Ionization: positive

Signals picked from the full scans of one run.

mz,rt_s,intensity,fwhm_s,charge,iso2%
565.364,476,7.5e3,3,1,-
229.139,476,5.7e3,10,-,-
384.309,476,3.7e3,19,-,-
433.269,477,3.3e3,20,-,-
118.121,477,1.2e4,12,-,-
328.319,477,3.2e3,3,-,-
140.995,477,1.3e4,34,-,-
143.959,477,8.9e3,25,-,-
217.104,477,7.8e3,9,-,-
236.070,477,4.3e3,14,-,-
437.188,477,4.2e3,3,-,-
428.335,478,9.0e3,14,-,-
472.363,478,8.6e3,10,-,-
604.436,478,3.3e3,12,-,-
184.985,478,1.6e4,26,-,-
473.264,478,4.1e3,19,-,-
516.344,479,2.0e4,4,1,-
166.106,479,5.5e3,17,-,-
850.548,479,5.3e3,7,-,-
538.334,479,7.8e3,4,-,-
279.092,479,2.4e4,113,1,-
536.408,479,3.8e3,4,-,-
489.361,479,8.1e3,81,-,-
125.987,480,2.4e4,1,-,-
284.297,480,1.6e4,3,-,-
312.329,480,8.2e3,1,-,-
310.311,480,6.3e3,1,-,-
393.210,480,5.9e3,2,-,-
132.056,480,3.6e3,1,-,-
205.106,480,3.4e3,2,-,-
389.197,481,1.3e4,3,1,35
377.241,481,1.2e4,3,1,-
729.585,481,6.6e3,47,-,-
766.561,481,5.9e3,4,-,-
111.020,481,4.9e3,30,-,-
236.073,481,4.8e3,6,-,-
825.479,481,3.9e3,39,-,-
675.542,481,3.2e4,9,1,-
520.374,481,2.2e4,4,1,6
333.277,481,1.7e4,3,-,-
